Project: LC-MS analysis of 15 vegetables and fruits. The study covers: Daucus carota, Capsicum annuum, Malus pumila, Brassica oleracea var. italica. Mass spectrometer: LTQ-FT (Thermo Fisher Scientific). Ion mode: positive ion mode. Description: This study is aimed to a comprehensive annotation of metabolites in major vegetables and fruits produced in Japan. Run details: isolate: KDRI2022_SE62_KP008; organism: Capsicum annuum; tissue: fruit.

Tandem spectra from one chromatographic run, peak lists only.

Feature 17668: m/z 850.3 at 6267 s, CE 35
VERY STRONG, >50% | 831.4 / 773.6
STRONG, 15-50% | 833.5 / 814.3 / 805.7 / 801.7 / 775.3 / 769.8 / 761.8 / 760.7 / 718.3 / 703.8 / 700.0 / 641.6 / 614.5 / 524.8 / 367.5 / 281.3

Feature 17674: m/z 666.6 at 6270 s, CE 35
VERY STRONG, >50% | 648.6 / 617.3 / 599.4
STRONG, 15-50% | 647.7 / 635.5 / 634.4 / 630.6 / 610.5 / 603.3 / 590.8 / 564.5 / 561.4 / 535.3 / 381.4
MEDIUM, 4-15% | 649.6 / 631.2 / 553.4 / 333.3

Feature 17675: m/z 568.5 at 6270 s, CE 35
VERY STRONG, >50% | 550.6
STRONG, 15-50% | 551.5
MEDIUM, 4-15% | 330.3
WEAK, <4% | 314.4 / 312.5

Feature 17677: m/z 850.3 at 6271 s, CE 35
VERY STRONG, >50% | 833.5 / 832.6 / 789.7
STRONG, 15-50% | 831.8 / 813.8 / 800.7 / 795.0 / 761.2 / 748.9 / 725.6 / 701.3 / 673.7 / 667.3 / 646.9 / 549.7 / 519.3 / 389.4 / 241.1

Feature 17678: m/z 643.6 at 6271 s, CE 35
VERY STRONG, >50% | 599.4 / 335.4
STRONG, 15-50% | 625.6 / 336.4
MEDIUM, 4-15% | 626.8 / 611.2 / 597.4 / 594.2 / 585.6 / 502.2 / 351.2 / 308.5
WEAK, <4% | 613.0 / 612.1 / 576.5 / 569.3 / 409.3 / 269.0

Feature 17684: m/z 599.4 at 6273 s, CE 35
VERY STRONG, >50% | 507.4
STRONG, 15-50% | 581.4
MEDIUM, 4-15% | 567.3 / 563.5 / 441.3 / 391.3 / 377.3 / 364.4 / 299.2 / 237.2 / 221.1 / 209.1
WEAK, <4% | 415.2 / 287.3 / 281.3 / 273.1 / 247.2 / 207.1

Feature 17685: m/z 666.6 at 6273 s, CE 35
VERY STRONG, >50% | 648.5 / 634.3 / 617.3
STRONG, 15-50% | 650.5 / 635.3 / 630.6 / 620.4 / 616.7 / 609.5 / 603.3 / 599.6 / 311.4
MEDIUM, 4-15% | 607.9 / 575.4 / 554.4 / 532.6 / 367.7 / 277.4

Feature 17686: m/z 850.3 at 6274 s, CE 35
VERY STRONG, >50% | 833.1 / 801.3 / 787.4 / 663.0
STRONG, 15-50% | 833.8 / 815.3 / 814.7 / 793.6 / 790.6 / 769.8 / 765.5 / 741.9 / 729.8 / 703.7 / 635.7 / 630.5 / 558.5 / 258.8

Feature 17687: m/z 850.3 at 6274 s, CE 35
VERY STRONG, >50% | 834.5 / 833.4 / 803.3 / 784.9 / 778.1 / 514.7
STRONG, 15-50% | 806.3 / 802.2 / 780.8 / 752.6 / 740.5 / 713.0 / 703.5 / 547.3 / 478.3 / 377.2 / 325.3 / 312.2

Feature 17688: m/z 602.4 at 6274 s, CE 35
VERY STRONG, >50% | 584.4
STRONG, 15-50% | 583.6 / 543.6 / 510.8 / 509.3 / 416.2 / 366.3 / 354.4 / 353.3 / 207.0
MEDIUM, 4-15% | 567.6 / 553.3 / 542.5 / 528.6 / 527.6 / 521.5 / 503.5 / 300.3

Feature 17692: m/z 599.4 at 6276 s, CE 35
VERY STRONG, >50% | 581.4 / 507.4
STRONG, 15-50% | 221.1
MEDIUM, 4-15% | 567.2 / 563.4 / 441.4 / 391.2 / 377.3 / 373.2 / 365.4 / 299.3 / 281.2 / 209.1 / 207.1
WEAK, <4% | 493.3 / 489.5 / 364.3 / 223.1

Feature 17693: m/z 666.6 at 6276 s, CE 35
VERY STRONG, >50% | 648.3 / 617.3
STRONG, 15-50% | 649.3 / 635.5 / 634.6 / 620.5 / 610.2 / 589.5 / 585.1
MEDIUM, 4-15% | 666.8 / 616.4 / 603.6 / 602.3 / 599.7 / 581.5 / 519.0 / 440.2 / 333.1
